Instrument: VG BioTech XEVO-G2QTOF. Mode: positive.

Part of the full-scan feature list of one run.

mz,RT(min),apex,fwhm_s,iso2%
163.039,6.91,3.2e2,5,-
211.168,6.91,2.6e2,4,-
423.297,6.91,2.1e2,1,-
449.099,6.91,1.3e2,2,-
199.169,6.91,1.2e2,3,-
509.180,6.91,1.2e2,2,-
193.158,6.92,2.7e2,4,-
111.521,6.92,2.3e2,6,-
156.992,6.92,1.7e2,1,-
543.236,6.92,1.7e2,1,-
525.217,6.92,1.7e2,3,-
423.279,6.92,1.6e2,1,-
653.324,6.92,1.7e2,3,-
251.141,6.92,2.5e2,2,-
533.207,6.92,2.1e2,1,-
130.049,6.92,2.0e2,3,-
193.162,6.92,1.6e2,3,-
442.303,6.92,1.4e2,2,-
148.062,6.93,1.3e2,3,-
149.930,6.93,1.3e2,6,-
533.229,6.93,2.0e2,3,-
423.290,6.93,1.6e2,1,-
190.957,6.93,1.6e2,3,-
253.177,6.93,1.4e2,5,-
186.960,6.93,1.3e2,3,-
676.261,6.93,1.2e2,2,-
527.180,6.94,3.0e2,3,-
648.213,6.94,2.5e2,4,-
455.283,6.94,1.8e2,2,-
130.968,6.94,1.5e2,7,-
181.121,6.94,2.7e2,1,-
158.004,6.94,1.8e2,4,-
147.118,6.94,1.3e2,4,-
165.127,6.94,1.4e2,3,-
527.193,6.95,3.3e2,4,-
188.956,6.95,1.4e2,3,-
147.928,6.95,1.3e2,2,-
223.171,6.95,1.2e2,5,-
130.965,6.98,2.1e2,3,-
675.241,6.98,1.5e2,2,-
511.202,6.98,1.4e2,2,-
141.984,6.98,1.2e2,7,-
169.974,6.98,2.1e2,3,-
186.983,6.98,1.3e2,7,-
130.009,6.99,1.2e2,3,-
223.065,6.99,2.1e2,2,-
147.933,6.99,1.6e2,3,-
675.265,7.00,3.5e2,1,-
449.110,7.00,1.7e2,3,-
160.096,7.00,1.3e2,2,-
493.192,7.00,1.2e2,2,-
186.955,7.00,2.0e2,1,-
541.227,7.00,1.7e2,3,-
295.222,7.01,1.5e2,4,-
251.145,7.01,2.3e2,1,-
183.136,7.01,1.9e2,2,-
153.128,7.01,1.8e2,1,-
190.959,7.01,1.4e2,2,-
223.989,7.02,1.9e2,2,-
541.221,7.02,1.5e2,3,-
94.044,7.02,1.4e2,5,-
163.037,7.02,3.9e2,2,-
203.182,7.02,1.7e2,3,-
618.273,7.02,1.4e2,2,-
405.284,7.03,1.4e2,1,-
223.167,7.03,1.2e2,2,-
527.180,7.03,1.6e2,3,-
171.138,7.03,1.5e2,2,-
147.114,7.03,1.3e2,2,-
295.217,7.03,1.3e2,2,-
203.177,7.03,2.2e2,1,-
355.103,7.03,1.5e2,5,-
182.962,7.03,1.4e2,3,-
185.153,7.04,2.0e2,2,-
148.061,7.04,1.4e2,2,-
171.149,7.04,1.2e2,4,-
113.016,7.04,1.5e2,9,-
211.168,7.04,1.3e2,1,-
158.000,7.05,1.7e2,4,-
156.988,7.05,1.6e2,3,-
90.508,7.05,2.2e2,3,-
169.977,7.05,2.0e2,3,-
183.134,7.05,1.3e2,2,-
147.119,7.05,1.2e2,4,-
214.090,7.06,2.8e2,2,-
648.197,7.06,2.1e2,2,-
130.052,7.06,2.1e2,3,-
186.958,7.06,1.4e2,5,-
199.169,7.07,1.5e2,2,-
153.125,7.07,2.1e2,1,-
149.929,7.07,1.5e2,3,-
130.968,7.08,1.6e2,5,-
200.244,7.08,1.2e2,2,-
648.233,7.09,1.5e2,1,-
188.958,7.09,1.4e2,3,-
186.953,7.09,1.5e2,4,-
483.204,7.10,1.5e2,2,-
200.237,7.10,2.4e2,3,-
90.505,7.10,3.1e2,7,-
214.087,7.10,1.4e2,2,-
91.505,7.10,1.4e2,5,-
149.132,7.11,2.0e2,5,-
183.138,7.11,1.7e2,5,-
112.519,7.11,2.0e2,1,-
211.169,7.11,1.5e2,4,-
449.108,7.12,3.3e2,2,-
139.989,7.12,2.4e2,5,-
163.041,7.12,3.3e2,1,-
113.058,7.12,1.2e2,6,-
251.140,7.13,3.3e2,3,-
148.060,7.13,2.6e2,3,-
147.115,7.13,1.4e2,3,-
130.050,7.13,2.1e2,6,-
153.126,7.13,1.4e2,2,-
355.104,7.13,1.3e2,2,-
648.202,7.16,2.4e2,3,-
293.209,7.16,1.9e2,2,-
149.931,7.16,1.2e2,5,-
188.953,7.16,1.2e2,1,-
184.985,7.17,3.5e2,1,-
163.147,7.17,1.4e2,1,-
355.097,7.18,1.2e2,1,-
541.219,7.18,1.9e2,2,-
186.981,7.18,1.9e2,4,-
195.991,7.18,1.2e2,2,-
525.250,7.19,1.6e2,2,-
130.046,7.19,1.6e2,3,-
156.989,7.19,1.5e2,3,-
525.228,7.20,2.7e2,1,-
528.195,7.20,2.0e2,2,-
102.034,7.20,1.5e2,4,-
169.979,7.20,1.2e2,1,-
131.533,7.20,1.1e2,6,-
163.039,7.20,3.9e2,11,-
186.959,7.20,1.7e2,2,-
190.960,7.20,1.7e2,2,-
141.983,7.20,1.6e2,1,-
287.233,7.21,2.8e2,1,-
199.169,7.21,1.6e2,2,-
188.961,7.21,1.4e2,3,-
526.236,7.21,1.4e2,2,-
527.183,7.21,2.3e2,3,-
153.126,7.21,1.5e2,5,-
112.520,7.21,1.2e2,4,-
542.255,7.22,1.6e2,2,-
130.968,7.22,2.1e2,1,-
648.205,7.22,2.1e2,2,-
467.241,7.22,3.3e2,3,-
253.216,7.22,1.8e2,7,-
167.140,7.22,1.4e2,3,-
167.144,7.23,2.3e2,3,-
648.217,7.23,1.9e2,3,-
355.104,7.23,1.2e2,3,-
169.976,7.23,2.2e2,4,-
211.171,7.23,1.8e2,4,-
158.002,7.24,1.5e2,4,-
305.253,7.24,1.4e2,4,-
214.251,7.24,1.2e2,1,-
147.929,7.24,1.7e2,3,-
295.228,7.24,1.6e2,2,-
343.303,7.24,1.8e2,2,-
523.202,7.24,1.7e2,1,-
156.991,7.25,1.5e2,1,-
110.019,7.25,3.0e2,5,-
449.120,7.25,1.9e2,1,-
182.988,7.25,1.1e2,2,-
343.290,7.26,1.8e2,1,-
199.989,7.26,1.2e2,1,-
128.953,7.26,1.2e2,2,-
184.982,7.27,2.4e2,6,-
204.138,7.27,2.4e2,3,-
130.049,7.27,2.7e2,2,-
184.986,7.28,3.2e2,3,-
251.203,7.28,2.0e2,2,-
149.931,7.28,1.6e2,3,-
516.256,7.29,2.3e2,2,-
293.210,7.29,1.4e2,1,-
102.034,7.29,1.4e2,4,-
156.991,7.30,1.9e2,4,-
648.224,7.30,2.2e2,4,-
176.090,7.30,1.5e2,3,-
149.134,7.30,1.3e2,5,-
148.061,7.30,2.3e2,4,-
228.268,7.30,2.0e2,4,-
481.221,7.30,1.9e2,2,-
199.166,7.30,1.6e2,4,-
163.044,7.30,1.5e2,3,-
113.017,7.30,1.5e2,8,-
158.004,7.30,1.3e2,3,-
140.994,7.30,1.2e2,7,-
90.504,7.31,3.4e2,3,-
544.293,7.31,3.0e2,5,-
251.140,7.31,2.5e2,6,-
537.182,7.31,2.1e2,4,-
171.145,7.31,1.8e2,3,-
94.045,7.31,1.5e2,3,-
163.036,7.33,4.1e2,3,-
111.521,7.33,3.9e2,4,-
449.110,7.33,3.2e2,8,-
516.268,7.33,2.3e2,4,-
186.982,7.33,1.5e2,3,-
511.193,7.33,1.4e2,3,-
537.202,7.34,1.7e2,4,-
182.961,7.34,1.6e2,4,-
481.206,7.34,1.5e2,3,-
648.215,7.34,2.5e2,4,-
130.966,7.34,1.5e2,9,-
295.227,7.35,1.4e2,3,-
500.245,7.35,3.2e2,4,-
171.138,7.36,2.3e2,2,-
186.979,7.36,1.9e2,2,-
223.990,7.36,1.5e2,3,-
188.955,7.36,1.6e2,2,-
616.303,7.37,1.5e2,3,-
251.201,7.38,1.2e2,3,-
253.221,7.38,1.4e2,4,-
355.100,7.38,1.3e2,2,-
447.218,7.39,1.4e2,3,-
616.286,7.39,1.4e2,5,-
465.229,7.40,3.4e2,1,-
163.039,7.40,3.3e2,11,-
112.521,7.40,2.0e2,1,-
635.323,7.40,2.5e2,2,-
253.216,7.40,1.6e2,2,-
509.182,7.40,1.5e2,2,-
635.298,7.40,2.4e2,4,-
153.126,7.40,1.9e2,2,-
149.930,7.40,1.7e2,5,-
527.185,7.41,4.0e2,4,-
190.958,7.41,1.8e2,12,-
116.070,7.41,1.5e2,3,-
527.193,7.42,5.4e2,4,-
178.055,7.42,2.0e2,6,-
211.168,7.42,1.1e2,3,-
188.957,7.43,2.0e2,5,-
130.049,7.43,1.8e2,6,-
169.976,7.43,1.7e2,1,-
130.962,7.43,1.4e2,2,-
141.983,7.43,1.3e2,5,-
648.223,7.43,1.9e2,8,-
195.996,7.43,1.7e2,6,-
245.081,7.43,1.2e2,2,-
295.219,7.43,1.2e2,4,-
149.933,7.43,1.2e2,5,-
139.990,7.44,2.6e2,4,-
110.020,7.45,3.7e2,2,-
150.028,7.45,1.7e2,3,-
223.990,7.45,1.6e2,4,-
1131.855,7.45,1.2e2,2,-
151.037,7.45,2.0e2,4,-
186.977,7.45,1.8e2,3,-
223.098,7.45,1.1e2,3,-
512.300,7.46,3.6e2,5,-
484.265,7.46,2.2e2,4,-
648.204,7.46,1.9e2,6,-
147.931,7.46,1.5e2,7,-
171.139,7.46,1.3e2,6,-
111.522,7.47,3.0e2,11,-
91.503,7.47,1.2e2,9,-
450.231,7.49,1.9e2,4,-
235.170,7.49,1.5e2,3,-
94.044,7.49,1.2e2,13,-
387.180,7.50,3.2e2,3,-
148.059,7.50,1.7e2,8,-
131.533,7.50,1.4e2,6,-
505.204,7.50,2.0e2,1,-
171.147,7.50,1.3e2,4,-
165.127,7.50,1.2e2,4,-
158.002,7.50,1.6e2,2,-
449.107,7.51,2.9e2,5,-
111.519,7.51,2.7e2,2,-
113.017,7.51,2.5e2,2,-
1120.365,7.51,1.4e2,6,-
102.034,7.51,1.5e2,2,-
1006.810,7.52,1.4e2,2,-
156.989,7.52,2.1e2,2,-
184.985,7.52,4.2e2,2,-
251.146,7.52,1.2e2,2,-
110.020,7.53,3.1e2,3,-
90.505,7.53,2.8e2,6,-
1007.060,7.53,3.9e2,1,-
169.978,7.53,1.9e2,6,-
128.950,7.54,1.8e2,3,-
295.229,7.54,1.2e2,1,-
139.991,7.54,1.7e2,1,-
213.188,7.54,1.4e2,2,-
223.989,7.54,2.0e2,2,-
131.535,7.54,1.6e2,3,-
188.958,7.54,1.3e2,2,-
269.208,7.55,1.7e2,1,-
281.248,7.55,1.5e2,1,-
293.217,7.55,1.2e2,4,-
182.986,7.55,1.2e2,4,-
431.218,7.55,1.1e2,2,-
149.933,7.56,1.5e2,4,-
317.283,7.56,1.4e2,2,-
140.997,7.56,1.4e2,4,-
199.170,7.56,1.7e2,2,-
1006.819,7.57,2.2e2,4,-
169.975,7.57,1.5e2,2,-
148.059,7.57,1.4e2,3,-
102.033,7.57,1.5e2,2,-
449.230,7.57,1.4e2,2,-
171.150,7.57,1.3e2,1,-
449.106,7.58,2.8e2,6,-
381.079,7.58,1.4e2,2,-
625.163,7.58,1.2e2,2,-
153.131,7.58,1.1e2,2,-
186.982,7.58,2.9e2,2,-
90.504,7.59,1.8e2,2,-
171.136,7.59,1.4e2,2,-
91.501,7.59,2.1e2,3,-
153.125,7.59,1.8e2,5,-
90.510,7.59,1.7e2,3,-
269.212,7.59,1.7e2,2,-
253.216,7.59,1.5e2,3,-
158.001,7.59,2.0e2,2,-
147.933,7.59,1.7e2,1,-
213.182,7.59,1.3e2,1,-
186.963,7.59,1.3e2,2,-
156.992,7.60,1.8e2,3,-
527.192,7.60,1.6e2,1,-
1007.074,7.60,2.7e2,8,-
269.218,7.60,1.6e2,3,-
140.998,7.61,1.5e2,4,-
182.961,7.61,1.3e2,3,-
186.956,7.61,1.1e2,2,-
648.215,7.61,2.4e2,3,-
139.988,7.62,2.9e2,5,-
156.988,7.62,2.2e2,3,-
185.155,7.62,1.5e2,3,-
188.957,7.63,1.3e2,5,-
153.129,7.63,1.8e2,5,-
186.978,7.63,1.3e2,2,-
141.982,7.63,1.2e2,3,-
223.984,7.64,2.0e2,3,-
449.111,7.66,4.2e2,10,-
147.930,7.66,1.8e2,8,-
130.966,7.66,1.5e2,7,-
648.228,7.66,1.4e2,5,-
199.168,7.66,1.4e2,15,-
346.602,7.68,2.6e2,6,-
163.036,7.68,2.3e2,6,-
316.604,7.68,2.1e2,8,-
1304.928,7.70,4.1e2,3,-
1024.368,7.70,3.8e2,6,-
785.273,7.70,3.7e2,5,-
475.172,7.70,3.2e2,4,-
324.088,7.70,3.0e2,5,-
560.173,7.70,2.5e2,4,-
777.265,7.70,2.5e2,8,-
309.111,7.70,2.0e2,8,-
533.170,7.70,1.6e2,4,-
149.934,7.70,1.2e2,9,-
651.142,7.72,3.1e2,5,-
608.144,7.72,3.1e2,6,-
139.985,7.72,2.3e2,10,-
530.167,7.72,2.1e2,5,-
795.245,7.72,1.9e2,5,-
303.069,7.72,1.7e2,4,-
794.242,7.72,1.7e2,5,-
306.575,7.72,1.2e2,4,-
580.182,7.74,3.1e2,5,-
345.602,7.74,2.6e2,8,-
130.050,7.74,2.3e2,14,-
1039.436,7.74,2.1e2,6,-
112.520,7.74,2.0e2,5,-
224.164,7.74,1.5e2,6,-
1077.278,7.74,1.4e2,5,-
649.176,7.74,1.2e2,6,-
308.617,7.76,3.0e2,8,-
328.623,7.76,2.1e2,9,-
648.200,7.76,1.8e2,7,-
148.059,7.76,1.7e2,5,-
279.233,7.76,1.3e2,6,-
269.211,7.80,2.4e2,6,-
253.212,7.80,1.4e2,10,-
91.504,7.81,1.6e2,4,-
355.103,7.81,1.4e2,4,-
158.001,7.81,1.3e2,7,-
213.188,7.81,1.2e2,2,-
139.989,7.81,3.4e2,3,-
111.521,7.81,2.1e2,6,-
449.234,7.81,1.2e2,3,-
156.987,7.82,1.3e2,4,-
140.993,7.82,1.3e2,2,-
648.209,7.83,2.6e2,5,-
281.249,7.83,2.1e2,6,-
113.018,7.83,1.7e2,5,-
199.174,7.83,1.5e2,4,-
169.978,7.83,1.4e2,2,-
186.985,7.83,2.1e2,2,-
251.136,7.85,1.7e2,2,-
609.153,7.85,1.5e2,2,-
148.058,7.85,1.4e2,2,-
223.987,7.85,1.8e2,1,-
95.084,7.85,1.2e2,3,-
449.109,7.86,2.8e2,5,-
251.193,7.86,1.4e2,3,-
110.021,7.86,2.8e2,2,-
